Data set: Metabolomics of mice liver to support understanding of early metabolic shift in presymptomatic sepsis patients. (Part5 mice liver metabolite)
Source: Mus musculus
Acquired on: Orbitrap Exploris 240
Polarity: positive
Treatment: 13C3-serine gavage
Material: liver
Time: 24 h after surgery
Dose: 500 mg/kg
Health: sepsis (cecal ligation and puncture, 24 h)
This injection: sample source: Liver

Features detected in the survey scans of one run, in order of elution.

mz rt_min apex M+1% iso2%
175.096 8.38 7.7e5 - -
403.256 8.38 6.5e5 46 -
119.034 8.38 4.3e5 - -
392.243 8.38 3.1e5 - -
307.248 8.38 2.2e5 - -
157.086 8.38 2.0e5 - -
288.225 8.38 1.7e5 - -
524.322 8.39 8.6e5 32 -
480.296 8.39 6.4e5 - -
436.269 8.39 4.2e5 - -
269.173 8.39 2.8e5 - -
115.039 8.39 2.1e5 - -
169.122 8.39 1.0e5 - -
120.102 8.40 1.2e5 - -
367.257 8.41 4.3e5 - -
301.141 8.42 1.3e5 - -
248.900 8.42 1.2e5 - -
197.154 8.42 1.2e5 - -
91.054 8.42 8.4e4 - -
304.894 8.43 4.0e5 - -
330.227 8.43 3.2e5 - -
86.060 8.43 2.6e5 - -
296.222 8.43 2.4e5 - -
216.196 8.43 1.6e5 - -
475.449 8.43 1.3e5 - -
217.068 8.43 1.2e5 - -
297.204 8.45 5.6e5 - -
183.102 8.45 4.8e5 - -
256.191 8.45 4.1e5 - -
368.301 8.45 3.9e5 - -
205.159 8.45 3.3e5 - -
165.091 8.45 2.4e5 - -
135.080 8.45 2.2e5 - -
310.201 8.46 6.9e5 - -
265.180 8.46 2.1e5 - -
228.232 8.46 9.8e4 - -
129.053 8.46 9.5e4 - -
289.179 8.46 9.3e4 - -
211.206 8.46 8.9e4 - -
198.185 8.47 4.8e5 - -
783.574 8.47 1.2e5 - -
179.107 8.47 9.3e4 - -
382.301 8.47 9.0e4 - -
291.196 8.48 1.1e6 17 -
331.188 8.48 8.7e5 - -
301.249 8.48 6.4e5 - -
165.055 8.48 3.3e5 - -
253.143 8.48 3.1e5 - -
307.248 8.48 2.6e5 - -
197.081 8.48 2.1e5 - -
450.771 8.48 1.3e5 - -
141.091 8.48 9.7e4 - -
298.208 8.48 9.1e4 - -
255.158 8.48 9.0e4 - -
725.522 8.49 1.3e5 - -
139.112 8.49 8.9e4 - -
365.278 8.50 7.1e5 - -
240.232 8.50 3.7e5 - -
293.175 8.50 1.5e5 - -
223.064 8.50 8.5e4 - -
88.022 8.50 8.2e4 - -
186.185 8.51 3.0e5 - -
388.254 8.51 1.4e5 - -
158.154 8.51 1.0e5 - -
190.077 8.51 9.8e4 - -
221.117 8.52 1.1e6 15 -
280.248 8.52 7.7e5 - -
238.144 8.52 5.6e5 - -
263.222 8.52 4.8e5 - -
294.206 8.52 3.6e5 - -
315.135 8.52 2.6e5 - -
175.112 8.52 1.3e5 - -
146.974 8.52 1.0e5 - -
300.202 8.52 9.3e4 - -
332.860 8.52 8.4e4 - -
320.243 8.53 3.4e5 - -
327.253 8.53 1.5e5 - -
103.075 8.53 1.2e5 - -
215.164 8.53 9.9e4 - -
163.075 8.53 9.7e4 - -
89.071 8.53 8.8e4 - -
213.160 8.53 8.7e4 - -
230.211 8.54 4.2e5 - -
367.245 8.54 1.6e5 - -
313.237 8.54 1.3e5 - -
295.226 8.54 1.3e5 - -
273.206 8.54 1.1e5 - -
91.054 8.54 1.0e5 - -
335.219 8.54 1.0e5 - -
151.112 8.54 9.2e4 - -
253.215 8.56 1.9e5 - -
382.296 8.56 1.5e5 - -
368.425 8.56 1.1e5 - -
703.508 8.58 1.4e5 - -
243.195 8.59 9.4e4 - -
288.253 8.59 8.5e4 - -
175.090 8.60 9.0e4 - -
256.300 8.61 8.0e5 17 -
239.201 8.61 8.7e4 - -
137.096 8.61 8.3e4 - -
211.133 8.62 9.6e4 - -
213.185 8.63 1.2e5 - -
236.072 8.63 1.1e5 - -
279.195 8.63 1.1e5 - -
99.080 8.63 9.7e4 - -
129.052 8.63 8.5e4 - -
207.174 8.64 1.4e5 - -
247.167 8.65 1.9e5 - -
255.122 8.65 1.4e5 - -
90.091 8.65 1.4e5 - -
378.813 8.65 9.7e4 - -
267.157 8.66 7.6e5 - -
129.055 8.66 6.6e5 - -
189.112 8.66 6.4e5 - -
87.044 8.66 5.9e5 - -
101.060 8.66 3.7e5 - -
87.084 8.66 2.3e5 - -
316.321 8.66 1.7e5 - -
337.246 8.66 1.7e5 - -
654.259 8.66 1.2e5 - -
233.190 8.66 1.1e5 - -
84.081 8.66 1.0e5 - -
327.078 8.66 9.1e4 - -
698.264 8.68 2.6e5 - -
117.091 8.68 1.1e5 - -
297.242 8.69 5.0e5 - -
337.235 8.69 4.6e5 - -
353.266 8.69 3.3e5 - -
194.116 8.69 2.2e5 - -
153.091 8.69 1.2e5 - -
86.060 8.69 8.7e4 - -
491.309 8.69 8.3e4 - -
332.279 8.70 5.0e5 - -
382.295 8.70 4.5e5 - -
279.232 8.70 4.4e5 - -
315.253 8.70 3.9e5 - -
149.961 8.70 9.6e4 - -
366.865 8.70 9.2e4 - -
513.322 8.70 8.6e4 - -
315.264 8.71 7.8e5 19 -
181.159 8.71 1.7e5 - -
163.148 8.71 1.1e5 - -
699.266 8.71 8.6e4 - -
332.251 8.72 8.6e4 - -
221.190 8.73 1.2e5 - -
73.066 8.73 1.2e5 - -
225.148 8.73 9.0e4 - -
253.143 8.73 8.2e4 - -
186.185 8.74 2.1e5 - -
252.997 8.74 9.7e4 - -
219.174 8.75 3.2e5 - -
239.200 8.75 1.0e5 - -
212.201 8.76 5.0e5 - -
279.204 8.76 3.6e5 - -
177.127 8.76 3.2e5 - -
163.075 8.76 3.2e5 - -
211.109 8.76 2.9e5 - -
193.122 8.76 1.8e5 - -
683.294 8.76 1.8e5 - -
553.408 8.76 1.4e5 - -
368.425 8.76 1.1e5 - -
131.961 8.76 1.1e5 - -
98.984 8.78 3.4e5 - -
332.292 8.78 1.9e5 - -
155.047 8.78 1.5e5 - -
159.117 8.78 1.5e5 - -
186.149 8.78 1.3e5 - -
372.892 8.78 9.2e4 - -
322.952 8.79 1.6e5 - -
118.979 8.80 2.4e5 - -
269.211 8.80 2.3e5 - -
288.253 8.80 2.0e5 - -
432.280 8.80 2.0e5 - -
371.315 8.80 1.8e5 - -
146.081 8.80 1.6e5 - -
286.238 8.80 1.5e5 - -
451.276 8.81 1.0e6 28 -
863.587 8.81 9.8e5 - -
879.551 8.81 9.2e5 - -
758.570 8.81 6.4e5 - -
93.628 8.81 6.2e5 - -
868.656 8.81 5.2e5 - -
412.336 8.81 4.6e5 - -
107.588 8.81 3.6e5 - -
613.169 8.81 3.6e5 - -
846.608 8.81 3.3e5 - -
431.319 8.81 2.9e5 - -
179.064 8.81 2.2e5 - -
635.151 8.81 2.0e5 - -
426.322 8.81 1.7e5 - -
225.185 8.81 1.3e5 - -
213.149 8.82 1.0e6 - -
203.086 8.82 8.2e5 - -
316.321 8.82 6.0e5 - -
474.354 8.82 5.3e5 - -
760.584 8.82 5.3e5 - -
581.232 8.82 5.0e5 - -
457.358 8.82 4.2e5 - -
503.290 8.82 4.0e5 - -
497.272 8.82 3.5e5 - -
513.244 8.82 3.2e5 - -
271.238 8.82 3.1e5 - -
394.303 8.82 2.4e5 - -
499.264 8.82 2.3e5 - -
308.899 8.82 2.2e5 - -
603.214 8.82 2.1e5 - -
267.268 8.82 2.1e5 - -
128.071 8.82 2.0e5 - -
127.956 8.82 1.4e5 - -
783.551 8.83 1.0e6 - -
267.172 8.83 5.7e5 - -
778.597 8.83 5.7e5 - -
304.175 8.83 2.5e5 - -
241.216 8.83 2.2e5 - -
177.993 8.83 1.7e5 - -
223.117 8.83 1.6e5 - -
681.996 8.83 1.5e5 - -
195.138 8.83 1.3e5 - -
299.258 8.83 1.2e5 - -
349.259 8.84 7.6e5 - -
215.093 8.84 1.3e5 - -
135.080 8.84 1.0e5 - -
366.285 8.85 7.3e5 - -
387.214 8.85 7.0e5 - -
310.201 8.85 3.4e5 - -
239.070 8.85 2.7e5 - -
357.244 8.85 1.8e5 - -
176.972 8.85 1.3e5 - -
277.237 8.85 1.2e5 - -
248.258 8.86 4.7e5 - -
311.314 8.86 2.7e5 - -
344.186 8.86 2.5e5 - -
503.822 8.86 1.6e5 - -
231.159 8.86 1.5e5 - -
283.175 8.86 1.4e5 - -
195.102 8.87 5.3e5 - -
265.216 8.87 4.8e5 - -
332.293 8.87 3.0e5 - -
222.112 8.87 1.9e5 - -
318.300 8.87 1.2e5 - -
266.209 8.88 1.1e6 - -
223.096 8.88 3.5e5 - -
181.049 8.88 2.0e5 - -
177.091 8.88 1.8e5 - -
269.247 8.90 5.6e5 - -
123.117 8.90 1.3e5 - -
169.122 8.90 1.3e5 - -
288.922 8.90 1.1e5 - -
213.160 8.90 9.3e4 - -
698.263 8.91 2.4e5 - -
309.119 8.91 2.2e5 - -
326.146 8.91 1.2e5 - -
253.180 8.91 9.3e4 - -
250.178 8.92 1.5e5 - -
445.276 8.92 1.5e5 - -
374.326 8.92 1.4e5 - -
475.449 8.92 1.4e5 - -
383.204 8.93 8.5e5 - -
129.055 8.93 7.1e5 - -
360.324 8.93 4.8e5 - -
281.173 8.93 4.0e5 - -
381.297 8.93 3.0e5 - -
378.249 8.93 2.9e5 - -
186.120 8.93 2.5e5 - -
143.070 8.93 2.5e5 - -
111.044 8.93 2.1e5 - -
226.141 8.93 1.2e5 - -
158.154 8.93 1.1e5 - -
99.044 8.93 9.1e4 - -
223.064 8.94 1.1e6 - -
167.055 8.94 7.1e5 - -
371.101 8.94 5.9e5 - -
298.082 8.94 4.9e5 - -
203.128 8.94 3.8e5 - -
299.062 8.94 3.8e5 - -
299.079 8.94 3.1e5 - -
149.045 8.94 3.0e5 - -
411.094 8.94 2.8e5 - -
163.061 8.94 2.1e5 - -
181.071 8.94 1.7e5 - -
267.925 8.94 1.4e5 - -
413.266 8.94 1.0e5 - -
237.185 8.94 9.3e4 - -
368.425 8.94 9.0e4 - -
89.071 8.94 8.2e4 - -
224.063 8.95 1.5e5 - -
83.060 8.95 1.2e5 - -
165.091 8.95 9.7e4 - -
330.210 8.96 1.9e5 - -
130.963 8.96 1.4e5 - -
123.080 8.96 1.3e5 - -
236.072 8.96 1.1e5 - -
357.147 8.96 9.7e4 - -
233.211 8.98 5.1e5 - -
181.050 8.98 4.8e5 - -
317.115 8.98 4.5e5 - -
359.291 8.98 2.8e5 - -
207.174 8.98 1.9e5 - -
683.294 8.98 1.6e5 - -
310.201 8.98 1.6e5 - -
263.889 8.98 1.2e5 - -
235.169 8.98 1.1e5 - -
252.997 8.98 1.0e5 - -
699.265 8.98 1.0e5 - -
134.959 8.98 8.5e4 - -
87.084 8.99 2.2e5 - -
116.107 8.99 1.4e5 - -
128.107 8.99 1.0e5 - -
217.143 9.00 2.9e5 - -
332.331 9.00 2.4e5 - -
685.436 9.00 1.6e5 - -
361.327 9.00 1.2e5 - -
98.096 9.00 1.1e5 - -
221.117 9.00 9.8e4 - -
399.235 9.02 5.7e5 - -
129.055 9.02 3.9e5 - -
277.237 9.02 2.9e5 - -
309.204 9.02 1.7e5 - -
269.211 9.02 1.6e5 - -
281.247 9.02 1.4e5 - -
258.279 9.02 1.2e5 - -
117.091 9.02 1.1e5 - -
359.243 9.03 3.2e5 - -
285.242 9.04 7.3e5 - -
278.888 9.04 1.3e5 - -
173.078 9.05 1.5e5 - -
169.086 9.05 1.4e5 - -
102.091 9.05 1.3e5 - -
213.185 9.05 1.0e5 - -
292.285 9.06 7.1e5 - -
275.222 9.06 6.9e5 - -
355.215 9.06 3.6e5 - -
293.209 9.06 2.5e5 - -
100.112 9.06 1.8e5 - -
233.190 9.07 1.1e6 - -
275.258 9.07 7.2e5 - -
183.174 9.07 2.2e5 - -
659.481 9.07 2.1e5 67 -
399.179 9.07 1.7e5 - -
396.240 9.07 1.5e5 - -
719.491 9.08 7.3e5 50 -
397.237 9.08 6.5e5 - -
392.281 9.08 5.7e5 - -
357.244 9.08 4.3e5 - -
415.248 9.08 2.6e5 - -
316.321 9.08 2.2e5 - -
145.967 9.08 2.0e5 - -
131.070 9.08 1.8e5 - -
123.092 9.08 1.3e5 - -
406.297 9.09 2.9e5 - -
375.255 9.09 2.9e5 - -
411.253 9.09 1.9e5 - -
115.039 9.09 1.7e5 - -
102.128 9.09 1.6e5 - -
678.338 9.09 1.3e5 - -
790.036 9.09 1.3e5 - -
425.363 9.09 1.3e5 - -
228.232 9.09 1.2e5 - -
321.167 9.11 7.2e5 - -
141.102 9.11 1.9e5 - -
251.070 9.11 1.5e5 - -
297.082 9.13 4.3e5 - -
784.092 9.13 2.7e5 - -
592.128 9.13 2.4e5 - -
196.170 9.13 1.5e5 - -
136.022 9.13 1.4e5 - -
226.951 9.14 2.1e5 - -
553.407 9.14 1.3e5 - -
133.086 9.14 1.3e5 - -
363.320 9.15 3.8e5 - -
421.323 9.15 3.3e5 - -
742.876 9.16 3.1e5 - -
788.926 9.16 2.7e5 - -
698.264 9.16 2.4e5 - -
887.663 9.16 2.0e5 - -
146.081 9.16 1.4e5 - -
203.081 9.16 1.3e5 - -
685.436 9.17 1.8e5 - -
247.227 9.18 7.3e5 - -
423.241 9.18 6.1e5 - -
683.294 9.18 1.8e5 - -
416.268 9.19 9.4e5 - -
319.284 9.19 8.7e5 - -
459.179 9.19 7.9e5 - -
742.929 9.19 6.1e5 - -
886.541 9.19 4.2e5 - -
792.197 9.19 3.9e5 - -
255.232 9.19 3.4e5 - -
710.436 9.19 3.2e5 - -
467.205 9.19 2.9e5 - -
675.747 9.19 2.7e5 - -
572.437 9.19 1.6e5 - -
326.378 9.20 3.7e5 - -
712.180 9.20 3.5e5 - -
788.316 9.20 3.5e5 - -
784.035 9.20 2.8e5 - -
528.411 9.20 2.5e5 - -
267.925 9.20 2.1e5 - -
709.084 9.21 5.7e5 43 -
747.772 9.21 4.0e5 - -
